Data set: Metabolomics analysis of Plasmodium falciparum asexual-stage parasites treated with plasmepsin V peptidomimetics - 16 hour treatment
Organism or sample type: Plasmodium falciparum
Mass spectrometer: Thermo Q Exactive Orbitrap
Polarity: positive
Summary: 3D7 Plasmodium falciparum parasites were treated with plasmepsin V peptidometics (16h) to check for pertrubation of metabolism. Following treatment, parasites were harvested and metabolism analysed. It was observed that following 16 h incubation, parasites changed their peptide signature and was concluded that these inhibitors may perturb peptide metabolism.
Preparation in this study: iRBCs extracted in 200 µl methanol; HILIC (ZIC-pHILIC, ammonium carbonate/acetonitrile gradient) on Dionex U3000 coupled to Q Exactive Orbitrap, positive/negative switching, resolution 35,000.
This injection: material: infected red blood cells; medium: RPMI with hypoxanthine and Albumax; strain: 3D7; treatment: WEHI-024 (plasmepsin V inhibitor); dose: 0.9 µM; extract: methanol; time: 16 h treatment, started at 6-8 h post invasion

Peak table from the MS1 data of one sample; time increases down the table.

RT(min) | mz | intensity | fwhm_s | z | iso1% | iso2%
5.27 | 610.864 | 2.4e5 | 177 | - | - | -
5.27 | 781.598 | 7.8e4 | 15 | - | - | -
5.27 | 692.520 | 4.9e4 | 5 | - | - | -
5.27 | 166.975 | 4.2e4 | 25 | - | - | -
5.27 | 727.562 | 3.3e4 | 13 | - | - | -
5.27 | 633.849 | 3.2e4 | 6 | - | - | -
5.27 | 695.849 | 3.1e4 | 7 | - | - | -
5.27 | 151.032 | 3.1e4 | 52 | - | - | -
5.28 | 673.627 | 4.0e4 | 22 | - | - | -
5.28 | 979.766 | 4.0e4 | 9 | - | - | -
5.28 | 495.883 | 3.8e4 | 5 | - | - | -
5.28 | 1189.720 | 3.7e4 | 8 | - | - | -
5.28 | 88.075 | 3.1e4 | 10 | - | - | -
5.30 | 130.958 | 5.6e4 | 124 | - | - | -
5.30 | 131.118 | 3.3e4 | 15 | - | - | -
5.31 | 720.595 | 3.2e4 | 6 | - | - | -
5.33 | 161.096 | 1.1e5 | 166 | - | - | -
5.33 | 537.874 | 6.1e4 | 32 | - | - | -
5.33 | 87.624 | 5.0e4 | 4 | - | - | -
5.33 | 128.962 | 4.8e4 | 40 | - | - | -
5.33 | 236.922 | 3.8e4 | 21 | - | - | -
5.33 | 632.634 | 3.3e4 | 4 | - | - | -
5.35 | 104.070 | 4.6e4 | 25 | - | - | -
5.35 | 927.788 | 3.5e4 | 4 | - | - | -
5.35 | 185.042 | 3.4e4 | 9 | - | - | -
5.36 | 874.302 | 3.5e4 | 11 | - | - | -
5.36 | 794.565 | 3.3e4 | 6 | - | - | -
5.38 | 676.809 | 8.3e4 | 146 | - | - | -
5.38 | 811.794 | 5.3e4 | 9 | - | - | -
5.38 | 790.683 | 3.5e4 | 29 | - | - | -
5.39 | 658.772 | 7.2e4 | 147 | - | - | -
5.39 | 612.835 | 4.6e4 | 9 | - | - | -
5.39 | 315.300 | 4.3e4 | 8 | - | - | -
5.39 | 169.949 | 4.3e4 | 30 | - | - | -
5.39 | 782.772 | 3.3e4 | 7 | - | - | -
5.39 | 796.581 | 3.2e4 | 16 | - | - | -
5.39 | 644.594 | 3.1e4 | 11 | - | - | -
5.39 | 167.053 | 3.1e4 | 7 | - | - | -
5.41 | 128.970 | 4.9e4 | 17 | - | - | -
5.41 | 466.843 | 3.7e4 | 11 | - | - | -
5.41 | 772.581 | 3.5e4 | 5 | - | - | -
5.41 | 246.169 | 3.2e4 | 7 | - | - | -
5.41 | 130.086 | 3.2e4 | 8 | - | - | -
5.43 | 275.914 | 3.2e4 | 18 | - | - | -
5.44 | 581.837 | 3.1e4 | 20 | - | - | -
5.47 | 369.351 | 2.7e5 | 6 | - | - | -
5.47 | 87.624 | 4.6e4 | 8 | - | - | -
5.47 | 87.518 | 4.0e4 | 6 | - | - | -
5.47 | 788.530 | 3.0e4 | 5 | - | - | -
5.49 | 592.799 | 4.1e4 | 8 | - | - | -
5.49 | 341.885 | 3.6e4 | 25 | - | - | -
5.51 | 404.388 | 9.4e4 | 10 | - | - | -
5.51 | 251.164 | 6.3e4 | 8 | - | - | -
5.52 | 948.768 | 3.5e4 | 25 | - | - | -
5.55 | 878.812 | 4.7e4 | 41 | - | - | -
5.55 | 1074.737 | 4.2e4 | 10 | - | - | -
5.55 | 633.849 | 3.4e4 | 12 | - | - | -
5.55 | 773.648 | 3.3e4 | 7 | - | - | -
5.57 | 486.837 | 1.0e5 | 171 | - | - | -
5.57 | 128.935 | 5.6e4 | 5 | - | - | -
5.57 | 128.970 | 5.4e4 | 11 | - | - | -
5.57 | 592.832 | 5.3e4 | 19 | - | - | -
5.57 | 666.617 | 3.6e4 | 10 | - | - | -
5.57 | 900.797 | 3.3e4 | 7 | - | - | -
5.59 | 87.518 | 3.9e4 | 18 | - | - | -
5.59 | 877.802 | 3.8e4 | 22 | - | - | -
5.59 | 1200.712 | 3.1e4 | 19 | - | - | -
5.62 | 319.903 | 4.4e4 | 47 | - | - | -
5.62 | 832.311 | 3.4e4 | 8 | - | - | -
5.62 | 664.349 | 3.3e4 | 18 | - | - | -
5.63 | 850.783 | 5.7e4 | 30 | - | - | -
5.63 | 840.700 | 5.7e4 | 20 | - | - | -
5.63 | 781.600 | 5.3e4 | 19 | - | - | -
5.63 | 831.698 | 4.8e4 | 17 | - | - | -
5.63 | 220.118 | 4.6e4 | 8 | - | - | -
5.63 | 757.554 | 4.3e4 | 12 | - | - | -
5.63 | 874.791 | 3.8e4 | 7 | - | - | -
5.65 | 845.736 | 3.4e4 | 15 | - | - | -
5.67 | 876.798 | 6.3e4 | 40 | - | - | -
5.67 | 128.938 | 4.4e4 | 7 | - | - | -
5.67 | 435.855 | 3.6e4 | 21 | - | - | -
5.67 | 1158.720 | 3.2e4 | 15 | - | - | -
5.68 | 1041.766 | 4.5e4 | 8 | - | - | -
5.70 | 250.188 | 4.9e4 | 18 | - | - | -
5.76 | 864.786 | 4.7e4 | 12 | - | - | -
5.76 | 678.673 | 3.1e4 | 34 | - | - | -
5.83 | 1147.730 | 4.7e4 | 16 | - | - | -
5.83 | 969.276 | 3.6e4 | 5 | - | - | -
5.84 | 128.966 | 3.7e4 | 8 | - | - | -
5.86 | 185.128 | 6.4e4 | 78 | - | - | -
5.86 | 128.943 | 4.6e4 | 18 | - | - | -
5.87 | 87.518 | 3.2e4 | 4 | - | - | -
5.89 | 902.813 | 3.4e4 | 35 | - | - | -
5.91 | 381.903 | 3.2e4 | 8 | - | - | -
5.92 | 581.837 | 3.3e4 | 12 | - | - | -
5.94 | 249.157 | 3.4e4 | 14 | - | - | -
5.96 | 128.962 | 4.6e4 | 61 | - | - | -
5.97 | 1032.751 | 3.9e4 | 12 | - | - | -
5.97 | 87.518 | 3.2e4 | 15 | - | - | -
5.99 | 612.836 | 5.3e4 | 11 | - | - | -
6.00 | 916.295 | 3.1e4 | 8 | - | - | -
6.02 | 1010.766 | 1.1e5 | 120 | - | - | -
6.02 | 404.388 | 4.7e4 | 10 | - | - | -
6.02 | 236.073 | 4.0e4 | 12 | - | - | -
6.05 | 830.718 | 4.5e4 | 37 | - | - | -
6.05 | 122.081 | 3.3e4 | 14 | - | - | -
6.05 | 1125.748 | 3.1e4 | 7 | - | - | -
6.07 | 1242.703 | 3.2e4 | 4 | - | - | -
6.08 | 862.810 | 8.4e4 | 157 | - | - | -
6.10 | 1136.740 | 8.7e4 | 105 | - | - | -
6.10 | 717.831 | 4.7e4 | 4 | - | - | -
6.10 | 128.936 | 4.1e4 | 10 | - | - | -
6.10 | 1012.738 | 3.9e4 | 6 | - | - | -
6.10 | 803.687 | 3.6e4 | 12 | - | - | -
6.12 | 128.963 | 4.6e4 | 60 | - | - | -
6.12 | 407.346 | 3.2e4 | 14 | - | - | -
6.13 | 758.819 | 1.2e5 | 109 | 1 | 17 | -
6.13 | 614.809 | 5.6e4 | 109 | - | - | -
6.13 | 134.081 | 4.0e4 | 25 | - | - | -
6.15 | 968.775 | 1.5e5 | 146 | - | - | -
6.15 | 128.970 | 4.3e4 | 16 | - | - | -
6.16 | 298.097 | 4.1e4 | 32 | - | - | -
6.18 | 128.938 | 5.3e4 | 6 | - | - | -
6.18 | 128.973 | 3.9e4 | 8 | - | - | -
6.18 | 801.312 | 3.9e4 | 16 | - | - | -
6.18 | 128.966 | 3.2e4 | 23 | - | - | -
6.20 | 831.810 | 1.1e5 | 110 | - | - | -
6.20 | 123.055 | 7.2e4 | 22 | - | - | -
6.20 | 135.101 | 3.7e4 | 14 | - | - | -
6.20 | 1147.730 | 3.4e4 | 35 | - | - | -
6.21 | 552.809 | 1.2e5 | 171 | - | - | -
6.21 | 812.546 | 7.1e4 | 68 | - | - | -
6.21 | 399.348 | 5.3e4 | 36 | 2 | 45 | -
6.21 | 112.087 | 4.7e4 | 115 | - | - | -
6.23 | 1094.749 | 6.3e4 | 92 | - | - | -
6.23 | 196.133 | 3.2e4 | 18 | - | - | -
6.25 | 857.646 | 5.3e4 | 115 | - | - | -
6.25 | 475.874 | 3.3e4 | 26 | - | - | -
6.26 | 696.817 | 4.3e4 | 26 | - | - | -
6.28 | 1021.758 | 6.1e4 | 93 | - | - | -
6.28 | 948.767 | 4.6e4 | 16 | - | - | -
6.28 | 780.545 | 4.5e4 | 51 | - | - | -
6.28 | 128.943 | 4.3e4 | 35 | - | - | -
6.29 | 128.935 | 4.1e4 | 8 | - | - | -
6.29 | 1011.267 | 3.8e4 | 21 | - | - | -
6.29 | 517.865 | 3.7e4 | 17 | - | - | -
6.31 | 663.847 | 1.2e5 | 114 | - | - | -
6.31 | 643.837 | 7.7e4 | 139 | - | - | -
6.31 | 130.159 | 7.1e4 | 127 | - | - | -
6.31 | 163.075 | 3.1e4 | 16 | - | - | -
6.33 | 654.828 | 1.4e5 | 175 | - | - | -
6.33 | 579.865 | 9.1e4 | 85 | - | - | -
6.33 | 1189.724 | 4.5e4 | 32 | - | - | -
6.33 | 885.294 | 3.6e4 | 31 | - | - | -
6.33 | 780.798 | 3.5e4 | 10 | - | - | -
6.38 | 884.792 | 2.1e5 | 169 | 1 | 20 | -
6.38 | 926.784 | 1.1e5 | 117 | - | - | -
6.38 | 738.811 | 1.0e5 | 158 | - | - | -
6.38 | 895.783 | 6.4e4 | 103 | - | - | -
6.38 | 1063.748 | 5.2e4 | 10 | - | - | -
6.38 | 979.765 | 4.8e4 | 43 | - | - | -
6.38 | 408.353 | 4.2e4 | 17 | - | - | -
6.38 | 748.330 | 3.3e4 | 21 | - | - | -
6.39 | 873.801 | 8.4e4 | 124 | - | - | -
6.39 | 466.845 | 4.2e4 | 13 | - | - | -
6.39 | 1242.702 | 3.5e4 | 13 | - | - | -
6.39 | 1262.713 | 3.4e4 | 47 | - | - | -
6.41 | 716.828 | 2.7e5 | 173 | - | - | -
6.41 | 1052.758 | 1.3e5 | 146 | - | - | -
6.41 | 1220.724 | 6.6e4 | 99 | - | - | -
6.41 | 499.828 | 3.1e4 | 20 | - | - | -
6.44 | 1030.776 | 9.3e4 | 161 | - | - | -
6.44 | 760.790 | 4.4e4 | 90 | - | - | -
6.46 | 636.791 | 4.6e4 | 103 | - | - | -
6.47 | 946.793 | 1.0e5 | 151 | 1 | 19 | -
6.49 | 801.810 | 3.8e4 | 91 | - | - | -
6.50 | 769.810 | 8.2e4 | 110 | - | - | -
6.50 | 90.745 | 3.2e4 | 50 | - | - | -
6.52 | 990.757 | 6.4e4 | 98 | - | - | -
6.54 | 392.287 | 5.7e4 | 150 | - | - | -
6.54 | 530.828 | 5.6e4 | 125 | - | - | -
6.54 | 1178.731 | 4.8e4 | 43 | 1 | 43 | -
6.54 | 187.180 | 3.4e4 | 48 | - | - | -
6.64 | 250.118 | 9.5e4 | 169 | - | - | -
6.67 | 393.863 | 4.4e4 | 24 | - | - | -
6.68 | 843.302 | 4.8e4 | 20 | - | - | -
6.70 | 475.874 | 3.1e4 | 28 | - | - | -
6.72 | 747.829 | 1.1e5 | 139 | - | - | -
6.72 | 789.819 | 1.0e5 | 107 | - | - | -
6.72 | 559.855 | 4.8e4 | 59 | - | - | -
6.72 | 759.320 | 3.6e4 | 59 | - | - | -
6.73 | 590.856 | 9.1e4 | 113 | - | - | -
6.73 | 592.833 | 5.8e4 | 75 | - | - | -
6.73 | 128.967 | 3.1e4 | 19 | - | - | -
6.75 | 706.339 | 3.2e4 | 58 | - | - | -
6.77 | 698.794 | 5.2e4 | 129 | - | - | -
6.77 | 780.799 | 3.8e4 | 26 | - | - | -
6.80 | 906.773 | 6.8e4 | 146 | 1 | 22 | -
6.83 | 1105.740 | 5.3e4 | 63 | - | - | -
6.83 | 790.321 | 3.1e4 | 17 | - | - | -
